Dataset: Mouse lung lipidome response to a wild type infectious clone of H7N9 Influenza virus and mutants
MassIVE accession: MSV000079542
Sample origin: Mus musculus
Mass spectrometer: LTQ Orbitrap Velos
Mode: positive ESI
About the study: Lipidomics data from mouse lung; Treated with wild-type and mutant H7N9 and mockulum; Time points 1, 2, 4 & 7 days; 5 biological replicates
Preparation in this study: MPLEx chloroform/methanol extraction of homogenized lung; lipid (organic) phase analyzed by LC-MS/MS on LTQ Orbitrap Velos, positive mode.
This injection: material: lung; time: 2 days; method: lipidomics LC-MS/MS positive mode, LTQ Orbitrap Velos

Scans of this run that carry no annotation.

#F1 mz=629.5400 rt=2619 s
ions <- data.frame(mz = c(203.148, 204.121, 269.201, 270.242, 271.270, 341.333, 342.322, 343.344, 344.283, 611.445),
  intensity = c(33, 25, 52, 68, 33, 613, 1000, 533, 31, 27))

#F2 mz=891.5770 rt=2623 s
ions <- data.frame(mz = c(219.042, 578.599, 628.569, 631.661, 706.732, 799.772, 831.675, 846.732, 859.710, 873.526),
  intensity = c(162, 132, 1000, 171, 237, 137, 114, 140, 177, 356))

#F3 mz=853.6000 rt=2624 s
ions <- data.frame(mz = c(324.260, 350.346, 361.349, 387.361, 522.314, 542.373, 568.317, 609.564, 808.589, 835.586),
  intensity = c(125, 127, 62, 69, 38, 137, 90, 1000, 213, 36))

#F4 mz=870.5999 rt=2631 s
ions <- data.frame(mz = c(184.065, 341.404, 486.383, 577.627, 652.784, 653.650, 685.841, 810.683, 812.643, 852.562),
  intensity = c(88, 54, 51, 1000, 58, 427, 195, 159, 56, 179))

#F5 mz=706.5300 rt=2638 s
ions <- data.frame(mz = c(183.988, 185.001, 186.063),
  intensity = c(1000, 245, 111))

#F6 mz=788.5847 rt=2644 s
ions <- data.frame(mz = c(183.974, 603.576, 616.613, 617.623, 647.599, 730.586, 732.586, 770.625),
  intensity = c(206, 1000, 122, 21, 202, 271, 35, 126))

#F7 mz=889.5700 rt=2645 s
ions <- data.frame(mz = c(341.343, 344.329, 627.557, 628.587, 629.603, 704.705, 813.523, 829.692, 831.574, 871.593),
  intensity = c(56, 57, 268, 321, 1000, 82, 114, 42, 119, 93))

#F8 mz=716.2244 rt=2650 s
ions <- data.frame(mz = c(184.034, 297.059, 355.111, 371.090, 429.113, 445.148, 519.303, 651.194, 667.149, 681.235),
  intensity = c(112, 78, 286, 273, 1000, 469, 76, 79, 677, 488))

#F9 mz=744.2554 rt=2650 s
ions <- data.frame(mz = c(183.968, 281.005, 340.955, 355.035, 371.044, 429.080, 445.096, 651.065, 667.164, 681.200),
  intensity = c(85, 62, 57, 249, 228, 1000, 363, 58, 330, 296))

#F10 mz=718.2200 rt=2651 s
ions <- data.frame(mz = c(184.073, 373.176, 429.058, 430.122, 431.107, 446.195, 447.125, 653.305, 669.128, 683.277),
  intensity = c(299, 186, 322, 322, 736, 142, 407, 168, 1000, 634))

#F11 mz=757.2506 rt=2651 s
ions <- data.frame(mz = c(124.999, 146.981, 184.072, 185.076, 186.077),
  intensity = c(24, 24, 1000, 203, 112))

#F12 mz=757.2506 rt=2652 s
ions <- data.frame(mz = c(184.018, 185.014, 186.082, 538.418, 573.764, 696.341, 697.657, 698.596, 738.854, 739.683),
  intensity = c(1000, 288, 108, 67, 47, 55, 294, 205, 52, 132))

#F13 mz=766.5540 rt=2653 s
ions <- data.frame(mz = c(184.035, 403.337, 528.313, 577.749, 594.611, 625.586, 703.406, 707.568, 748.547, 749.545),
  intensity = c(379, 364, 361, 454, 461, 1000, 441, 223, 511, 702))

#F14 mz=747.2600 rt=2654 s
ions <- data.frame(mz = c(184.003, 429.155, 430.121, 431.105, 432.106, 448.132, 575.632, 670.064, 684.245, 728.660),
  intensity = c(1000, 230, 485, 614, 704, 302, 485, 592, 540, 322))

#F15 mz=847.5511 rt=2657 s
ions <- data.frame(mz = c(183.987, 194.955, 602.698, 603.558, 627.577, 662.766, 675.653, 802.788, 829.567, 830.651),
  intensity = c(275, 213, 389, 310, 183, 791, 234, 231, 1000, 230))

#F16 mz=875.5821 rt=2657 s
ions <- data.frame(mz = c(184.072, 209.115, 217.159, 219.173, 269.067, 307.114, 346.173, 362.168, 363.176, 793.501),
  intensity = c(250, 91, 89, 1000, 80, 277, 100, 123, 186, 140))

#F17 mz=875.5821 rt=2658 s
ions <- data.frame(mz = c(219.146, 362.193, 564.380, 579.502, 624.448, 743.530, 783.602, 799.553, 830.556, 857.719),
  intensity = c(182, 104, 192, 69, 1000, 198, 208, 697, 92, 63))

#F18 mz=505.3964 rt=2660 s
ions <- data.frame(mz = c(283.102, 441.752, 442.424, 445.318, 460.425, 469.439, 486.506, 487.459, 488.459, 489.241),
  intensity = c(170, 126, 122, 188, 506, 180, 191, 1000, 347, 181))

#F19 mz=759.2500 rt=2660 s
ions <- data.frame(mz = c(184.017, 185.047, 281.188, 282.083, 430.194, 503.147, 504.240, 587.382, 700.588, 741.652),
  intensity = c(1000, 95, 138, 66, 69, 89, 151, 44, 42, 133))

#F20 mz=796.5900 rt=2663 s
ions <- data.frame(mz = c(552.601, 577.645, 578.637, 579.615, 580.537),
  intensity = c(21, 166, 318, 1000, 24))

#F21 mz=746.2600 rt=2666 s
ions <- data.frame(mz = c(355.127, 357.212, 373.090, 429.123, 430.183, 431.071, 445.189, 447.255, 669.219, 683.203),
  intensity = c(241, 194, 211, 432, 579, 1000, 204, 397, 638, 484))

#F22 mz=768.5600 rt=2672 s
ions <- data.frame(mz = c(184.074, 551.561, 552.600, 627.627, 705.591, 709.579, 750.791),
  intensity = c(75, 1000, 29, 184, 23, 175, 86))

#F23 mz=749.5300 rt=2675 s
ions <- data.frame(mz = c(183.955, 431.144, 432.088, 433.146, 434.160, 449.307, 497.452, 672.243, 686.342, 731.668),
  intensity = c(937, 714, 1000, 594, 763, 501, 495, 850, 977, 790))

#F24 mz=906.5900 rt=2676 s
ions <- data.frame(mz = c(281.016, 341.048, 355.041, 429.128, 585.673, 601.560, 627.651, 787.500, 848.609, 888.452),
  intensity = c(88, 122, 234, 490, 149, 224, 92, 88, 1000, 280))

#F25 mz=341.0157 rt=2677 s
ions <- data.frame(mz = c(109.045, 123.094, 267.284, 281.244, 285.288, 295.213, 322.319, 323.296, 324.909, 325.999),
  intensity = c(93, 101, 187, 130, 213, 82, 112, 151, 1000, 100))

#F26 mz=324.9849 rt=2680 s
ions <- data.frame(mz = c(95.125, 249.236, 251.203, 265.156, 267.233, 278.192, 279.273, 280.269, 306.207, 307.210),
  intensity = c(93, 70, 64, 181, 226, 63, 285, 71, 272, 1000))

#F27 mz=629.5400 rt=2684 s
ions <- data.frame(mz = c(203.168, 269.233, 270.266, 271.206, 341.347, 342.339, 343.330, 344.328, 396.409, 611.600),
  intensity = c(38, 53, 50, 30, 561, 1000, 595, 41, 26, 39))

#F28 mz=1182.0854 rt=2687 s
ions <- data.frame(mz = c(573.124, 601.207, 673.167, 701.091, 701.825, 1164.626, 1165.289),
  intensity = c(285, 559, 260, 714, 48, 263, 1000))

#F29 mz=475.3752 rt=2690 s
ions <- data.frame(mz = c(99.102, 141.042, 155.153, 169.128, 289.052, 303.139, 307.165, 317.168, 321.260, 335.276),
  intensity = c(403, 668, 444, 377, 1000, 843, 600, 479, 459, 462))

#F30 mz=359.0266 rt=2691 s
ions <- data.frame(mz = c(211.011, 247.239, 295.251, 296.231, 299.222, 313.202, 314.163, 317.086, 341.302, 342.232),
  intensity = c(147, 146, 135, 619, 278, 559, 812, 503, 1000, 367))

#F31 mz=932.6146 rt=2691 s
ions <- data.frame(mz = c(268.976, 286.989, 287.992, 304.999),
  intensity = c(31, 1000, 167, 41))

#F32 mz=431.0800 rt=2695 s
ions <- data.frame(mz = c(98.984, 149.044, 151.041, 341.017, 342.017, 343.014, 359.027, 360.027, 361.024, 431.085),
  intensity = c(107, 292, 92, 132, 186, 620, 210, 284, 1000, 243))

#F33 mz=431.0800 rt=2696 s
ions <- data.frame(mz = c(318.903, 320.896, 341.012, 342.015, 342.978, 360.978),
  intensity = c(24, 33, 222, 387, 1000, 29))

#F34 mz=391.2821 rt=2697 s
ions <- data.frame(mz = c(113.062, 148.970, 166.988, 261.085, 279.097, 373.277),
  intensity = c(317, 1000, 213, 216, 986, 77))

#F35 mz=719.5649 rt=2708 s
ions <- data.frame(mz = c(184.042, 184.994, 702.645),
  intensity = c(1000, 172, 258))

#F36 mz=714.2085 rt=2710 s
ions <- data.frame(mz = c(355.144, 371.103, 531.514, 572.653, 573.612, 651.557, 654.903, 655.633, 669.255, 696.512),
  intensity = c(674, 1000, 192, 62, 101, 68, 150, 815, 130, 102))

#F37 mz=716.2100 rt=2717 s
ions <- data.frame(mz = c(184.005, 355.117, 357.044, 371.067, 372.114, 373.194, 429.075, 445.189, 656.532, 667.044),
  intensity = c(1000, 268, 455, 518, 332, 576, 463, 213, 237, 237))

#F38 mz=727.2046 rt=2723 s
ions <- data.frame(mz = c(543.473, 544.598, 629.595, 667.478, 668.488, 669.478, 681.542, 682.515, 683.412, 709.720),
  intensity = c(145, 89, 82, 592, 285, 44, 616, 1000, 45, 51))

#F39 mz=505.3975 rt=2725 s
ions <- data.frame(mz = c(405.214, 442.296, 445.393, 459.363, 460.414, 486.558, 487.508, 488.455, 489.165, 497.013),
  intensity = c(110, 144, 175, 97, 588, 193, 1000, 160, 132, 110))

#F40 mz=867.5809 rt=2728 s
ions <- data.frame(mz = c(603.668, 604.637, 623.626, 681.702, 682.739, 727.475, 780.629, 782.650, 849.740, 850.678),
  intensity = c(151, 1000, 76, 86, 451, 67, 72, 148, 170, 100))

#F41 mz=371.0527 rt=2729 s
ions <- data.frame(mz = c(129.017, 147.000, 195.012, 241.242, 259.186, 295.010, 311.044, 329.024, 353.152, 355.076),
  intensity = c(66, 57, 138, 60, 176, 62, 58, 611, 144, 1000))

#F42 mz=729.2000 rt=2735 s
ions <- data.frame(mz = c(184.014, 185.124, 630.538, 631.649, 669.531, 670.590, 683.616, 684.590, 710.800, 711.777),
  intensity = c(1000, 64, 54, 66, 210, 78, 172, 99, 77, 154))

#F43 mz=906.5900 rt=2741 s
ions <- data.frame(mz = c(355.055, 429.188, 601.566, 646.600, 721.773, 844.519, 848.703, 861.708, 888.625, 889.713),
  intensity = c(497, 1000, 674, 337, 263, 252, 655, 250, 954, 788))

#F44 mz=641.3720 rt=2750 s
ions <- data.frame(mz = c(195.072, 355.412, 536.675, 578.575, 583.504, 595.566, 596.574, 605.641, 623.608, 624.583),
  intensity = c(1000, 257, 115, 149, 178, 113, 105, 126, 547, 132))

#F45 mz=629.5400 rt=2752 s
ions <- data.frame(mz = c(203.226, 269.259, 270.234, 271.215, 341.334, 342.333, 343.308, 344.287, 611.342, 612.484),
  intensity = c(40, 61, 67, 45, 615, 1000, 575, 44, 78, 42))

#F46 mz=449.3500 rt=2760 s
ions <- data.frame(mz = c(99.099, 141.111, 142.117, 143.125, 289.136, 290.177, 291.147, 308.169, 309.195, 431.368),
  intensity = c(173, 715, 560, 144, 378, 894, 1000, 327, 310, 329))

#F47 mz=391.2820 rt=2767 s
ions <- data.frame(mz = c(71.105, 113.076, 148.983, 166.962, 261.110, 279.111, 279.918, 373.396),
  intensity = c(109, 327, 962, 229, 190, 1000, 26, 78))

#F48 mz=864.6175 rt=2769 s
ions <- data.frame(mz = c(184.046, 560.397, 623.575, 679.661, 763.551, 779.688, 804.462, 805.542, 806.674, 846.703),
  intensity = c(129, 93, 199, 1000, 103, 926, 85, 167, 319, 594))

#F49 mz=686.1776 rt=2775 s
ions <- data.frame(mz = c(223.062, 225.042, 281.050, 285.008, 297.081, 299.060, 341.016, 355.068, 359.027, 429.086),
  intensity = c(494, 175, 352, 197, 57, 479, 79, 1000, 135, 166))

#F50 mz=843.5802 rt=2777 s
ions <- data.frame(mz = c(183.979, 583.522, 651.589, 657.723, 658.675, 753.623, 783.512, 784.624, 825.633, 826.528),
  intensity = c(127, 775, 640, 140, 1000, 146, 183, 134, 812, 154))

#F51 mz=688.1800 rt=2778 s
ions <- data.frame(mz = c(184.072, 223.062, 225.044, 281.049, 285.008, 299.060, 301.057, 355.068, 356.069, 357.066),
  intensity = c(290, 720, 266, 387, 281, 577, 371, 789, 497, 1000))

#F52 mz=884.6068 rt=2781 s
ions <- data.frame(mz = c(258.053, 627.635, 628.452, 699.647, 778.698, 783.715, 797.709, 802.739, 852.715, 866.859),
  intensity = c(266, 1000, 86, 467, 94, 309, 440, 282, 122, 335))

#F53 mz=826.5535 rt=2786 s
ions <- data.frame(mz = c(184.032, 305.945, 627.663, 641.604, 725.618, 741.688, 767.608, 768.539, 808.686, 809.825),
  intensity = c(373, 80, 1000, 598, 114, 64, 406, 99, 779, 72))

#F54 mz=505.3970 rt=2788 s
ions <- data.frame(mz = c(283.196, 299.242, 341.250, 442.357, 445.424, 447.271, 460.383, 487.392, 488.536, 497.014),
  intensity = c(85, 92, 96, 108, 177, 153, 637, 1000, 276, 117))

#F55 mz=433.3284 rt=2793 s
ions <- data.frame(mz = c(85.051, 127.061, 141.059, 275.046, 289.104, 293.115, 307.139, 320.847, 322.895, 415.283),
  intensity = c(323, 634, 685, 1000, 985, 300, 261, 357, 264, 203))

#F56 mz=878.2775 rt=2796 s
ions <- data.frame(mz = c(280.969, 340.986, 355.036, 371.140, 429.068, 445.119, 503.113, 814.551, 815.274, 819.591),
  intensity = c(241, 100, 1000, 291, 259, 244, 244, 92, 369, 224))

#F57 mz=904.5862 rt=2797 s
ions <- data.frame(mz = c(502.461, 599.581, 644.783, 769.719, 817.518, 819.636, 844.649, 845.677, 886.632, 887.790),
  intensity = c(269, 399, 293, 238, 332, 446, 529, 253, 1000, 294))

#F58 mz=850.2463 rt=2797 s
ions <- data.frame(mz = c(120.966, 124.036, 184.072, 222.012, 223.016, 224.017, 341.302, 628.544, 650.517, 651.518),
  intensity = c(165, 53, 512, 1000, 128, 45, 25, 23, 80, 72))

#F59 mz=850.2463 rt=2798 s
ions <- data.frame(mz = c(221.965, 355.029, 371.069, 429.066, 445.095, 503.212, 650.637, 748.537, 814.594, 815.222),
  intensity = c(288, 797, 237, 214, 272, 220, 172, 179, 235, 1000))

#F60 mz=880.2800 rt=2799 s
ions <- data.frame(mz = c(281.023, 355.046, 356.039, 357.041, 371.108, 373.103, 447.083, 793.614, 816.367, 817.201),
  intensity = c(256, 1000, 640, 801, 462, 419, 311, 327, 305, 807))

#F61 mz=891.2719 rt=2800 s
ions <- data.frame(mz = c(606.273, 627.649, 649.616, 705.725, 753.463, 803.747, 804.659, 827.862, 831.708, 872.682),
  intensity = c(553, 1000, 449, 720, 417, 430, 625, 554, 459, 792))

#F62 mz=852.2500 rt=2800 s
ions <- data.frame(mz = c(280.956, 355.064, 356.036, 357.102, 371.035, 431.053, 505.086, 579.156, 816.622, 817.248),
  intensity = c(121, 414, 154, 364, 102, 99, 137, 102, 287, 1000))

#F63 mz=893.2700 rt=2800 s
ions <- data.frame(mz = c(509.452, 564.351, 608.351, 631.477, 707.684, 806.545, 830.942, 834.710, 837.535, 874.727),
  intensity = c(277, 342, 435, 284, 317, 330, 286, 291, 1000, 307))

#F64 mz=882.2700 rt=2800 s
ions <- data.frame(mz = c(133.056, 184.072, 185.076, 283.020, 309.167, 364.815, 472.855, 677.016, 794.467, 795.491),
  intensity = c(49, 1000, 121, 54, 49, 47, 47, 47, 92, 134))

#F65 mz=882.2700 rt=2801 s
ions <- data.frame(mz = c(184.068, 355.137, 356.141, 357.114, 358.068, 359.092, 431.147, 794.666, 795.643, 819.063),
  intensity = c(253, 492, 388, 762, 357, 244, 245, 403, 468, 1000))

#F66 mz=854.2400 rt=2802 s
ions <- data.frame(mz = c(184.002, 355.123, 356.177, 357.100, 358.040, 447.154, 505.158, 795.629, 818.672, 819.306),
  intensity = c(111, 147, 164, 303, 133, 121, 129, 168, 231, 1000))

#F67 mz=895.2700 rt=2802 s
ions <- data.frame(mz = c(629.586, 651.635, 709.721, 710.974, 807.657, 808.513, 835.584, 847.659, 876.827, 877.727),
  intensity = c(222, 201, 305, 467, 307, 262, 1000, 382, 640, 911))

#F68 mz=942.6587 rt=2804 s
ions <- data.frame(mz = c(544.445, 679.661, 682.618, 780.733, 802.625, 880.676, 882.601, 906.751, 924.659, 925.654),
  intensity = c(192, 206, 335, 212, 655, 193, 286, 177, 1000, 279))

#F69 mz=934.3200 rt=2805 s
ions <- data.frame(mz = c(286.945, 288.016, 629.538, 650.255, 673.611, 674.656, 828.694, 872.703, 915.819, 916.709),
  intensity = c(1000, 160, 299, 166, 170, 530, 186, 155, 181, 572))

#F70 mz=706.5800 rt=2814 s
ions <- data.frame(mz = c(124.999, 184.072, 185.076, 186.077),
  intensity = c(21, 1000, 193, 142))

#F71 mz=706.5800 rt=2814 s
ions <- data.frame(mz = c(184.004, 184.973, 186.004, 186.974, 688.560),
  intensity = c(1000, 342, 267, 33, 184))

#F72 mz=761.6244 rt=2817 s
ions <- data.frame(mz = c(183.957, 184.940, 505.285, 576.521, 620.502, 702.593, 718.529, 725.652, 743.593, 761.619),
  intensity = c(1000, 169, 62, 216, 235, 187, 252, 51, 166, 133))

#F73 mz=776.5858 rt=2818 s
ions <- data.frame(mz = c(183.938, 392.255, 591.573, 635.551, 636.474, 717.558, 718.580, 758.610),
  intensity = c(114, 30, 80, 1000, 29, 47, 122, 87))

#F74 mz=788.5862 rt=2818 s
ions <- data.frame(mz = c(184.039, 603.613, 647.580, 729.586, 730.581, 744.689, 769.878, 770.690),
  intensity = c(215, 1000, 467, 66, 79, 21, 21, 78))

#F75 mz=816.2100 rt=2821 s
ions <- data.frame(mz = c(184.002, 629.662, 630.701, 631.643, 674.600, 675.569, 756.568, 757.518, 797.703, 798.677),
  intensity = c(680, 86, 351, 298, 1000, 376, 181, 173, 445, 404))

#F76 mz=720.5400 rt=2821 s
ions <- data.frame(mz = c(183.962, 184.944, 185.992, 596.517, 660.764, 661.660, 702.603),
  intensity = c(1000, 271, 108, 104, 28, 62, 59))

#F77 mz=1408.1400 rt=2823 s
ions <- data.frame(mz = c(98.983, 124.999, 184.072, 185.076, 186.076, 1298.086),
  intensity = c(27, 108, 1000, 140, 23, 43))

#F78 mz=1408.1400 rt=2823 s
ions <- data.frame(mz = c(686.657, 703.629, 704.603, 705.594, 717.628, 718.630, 886.678, 887.693, 888.665),
  intensity = c(27, 577, 1000, 560, 24, 45, 286, 699, 521))

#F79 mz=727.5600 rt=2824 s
ions <- data.frame(mz = c(146.981, 522.511, 542.487, 543.491, 544.494, 667.482, 668.485, 727.559),
  intensity = c(105, 26, 109, 264, 806, 190, 1000, 235))

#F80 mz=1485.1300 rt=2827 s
ions <- data.frame(mz = c(703.616, 704.728, 717.695, 782.594, 796.671, 965.659),
  intensity = c(462, 24, 29, 815, 81, 1000))

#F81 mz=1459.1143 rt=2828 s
ions <- data.frame(mz = c(703.698, 704.676, 730.726, 756.628, 757.644, 770.738, 771.705, 939.676, 940.717, 941.376),
  intensity = c(454, 417, 56, 700, 725, 76, 77, 775, 1000, 32))

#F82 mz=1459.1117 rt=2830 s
ions <- data.frame(mz = c(685.639, 703.600, 717.638, 756.581, 757.352, 770.598, 939.680, 940.654),
  intensity = c(22, 513, 36, 796, 28, 88, 1000, 21))

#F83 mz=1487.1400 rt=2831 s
ions <- data.frame(mz = c(703.661, 704.613, 705.642, 782.626, 783.627, 784.642, 797.657, 965.714, 966.703, 967.713),
  intensity = c(341, 501, 302, 537, 864, 588, 97, 419, 1000, 855))

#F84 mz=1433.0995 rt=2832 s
ions <- data.frame(mz = c(703.608, 717.620, 730.573, 744.601, 833.755, 886.697, 913.639, 1081.738),
  intensity = c(577, 25, 780, 79, 28, 20, 1000, 36))

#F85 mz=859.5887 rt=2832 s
ions <- data.frame(mz = c(104.106, 124.999, 184.072, 185.076, 186.077, 207.997, 233.067, 283.018, 652.538, 674.515),
  intensity = c(57, 59, 1000, 244, 155, 241, 65, 91, 60, 104))

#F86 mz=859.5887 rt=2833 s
ions <- data.frame(mz = c(184.029, 219.192, 674.657, 772.470, 784.590, 799.982, 810.551, 823.462, 827.657, 841.792),
  intensity = c(118, 217, 842, 426, 135, 130, 1000, 105, 269, 490))

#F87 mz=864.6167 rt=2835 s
ions <- data.frame(mz = c(184.044, 665.671, 679.664, 723.664, 763.674, 804.807, 805.660, 806.600, 846.769, 847.792),
  intensity = c(237, 110, 1000, 278, 122, 226, 186, 565, 690, 103))

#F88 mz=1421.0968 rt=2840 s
ions <- data.frame(mz = c(703.673, 717.499, 718.615, 719.563, 732.689, 842.720, 901.690, 902.663),
  intensity = c(798, 42, 767, 24, 100, 21, 1000, 26))

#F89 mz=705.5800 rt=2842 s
ions <- data.frame(mz = c(124.999, 184.072, 185.076, 186.077),
  intensity = c(28, 1000, 270, 117))

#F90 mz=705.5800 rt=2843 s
ions <- data.frame(mz = c(184.036, 185.041, 186.037, 687.653),
  intensity = c(1000, 327, 138, 200))

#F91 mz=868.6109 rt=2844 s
ions <- data.frame(mz = c(258.051, 564.348, 611.682, 627.707, 683.633, 725.592, 767.690, 809.664, 850.046, 850.774),
  intensity = c(407, 208, 288, 132, 1000, 160, 190, 205, 138, 443))

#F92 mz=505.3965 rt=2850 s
ions <- data.frame(mz = c(184.145, 281.159, 431.245, 445.434, 446.739, 459.374, 460.390, 469.404, 487.492, 488.441),
  intensity = c(152, 79, 117, 136, 142, 109, 561, 90, 1000, 219))

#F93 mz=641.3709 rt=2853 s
ions <- data.frame(mz = c(194.944, 269.205, 355.339, 409.454, 578.585, 582.619, 595.899, 622.579, 623.591, 624.634),
  intensity = c(847, 85, 1000, 89, 252, 86, 138, 173, 382, 151))

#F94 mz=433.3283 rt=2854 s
ions <- data.frame(mz = c(85.107, 127.044, 141.071, 275.064, 289.145, 293.122, 307.143, 320.896, 322.871, 415.351),
  intensity = c(336, 644, 672, 1000, 946, 337, 284, 397, 287, 285))

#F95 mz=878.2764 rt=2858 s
ions <- data.frame(mz = c(146.982, 184.072, 241.128, 263.296, 285.017, 305.980, 354.751, 601.002, 679.459, 695.490),
  intensity = c(95, 1000, 53, 60, 57, 268, 53, 59, 65, 182))

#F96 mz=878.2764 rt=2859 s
ions <- data.frame(mz = c(281.092, 355.095, 371.118, 429.121, 445.167, 503.244, 695.550, 815.297, 819.504, 860.726),
  intensity = c(237, 1000, 351, 251, 332, 347, 121, 444, 458, 271))

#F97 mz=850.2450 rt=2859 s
ions <- data.frame(mz = c(281.094, 355.079, 371.114, 429.098, 445.110, 503.162, 512.417, 665.533, 815.132, 832.683),
  intensity = c(174, 718, 198, 182, 208, 203, 593, 179, 1000, 307))

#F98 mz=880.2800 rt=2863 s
ions <- data.frame(mz = c(146.981, 165.006, 184.072, 325.967, 438.177, 509.211, 565.559, 691.024, 702.918, 793.472),
  intensity = c(84, 66, 1000, 62, 62, 62, 58, 55, 56, 310))

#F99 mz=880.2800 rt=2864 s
ions <- data.frame(mz = c(354.984, 356.095, 357.020, 635.666, 636.653, 793.556, 817.336, 820.600, 821.528, 861.810),
  intensity = c(690, 469, 638, 389, 930, 997, 548, 1000, 454, 387))

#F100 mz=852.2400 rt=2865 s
ions <- data.frame(mz = c(183.979, 355.041, 356.137, 357.031, 512.425, 667.633, 792.796, 793.581, 817.080, 834.659),
  intensity = c(328, 318, 144, 307, 168, 215, 158, 303, 1000, 397))
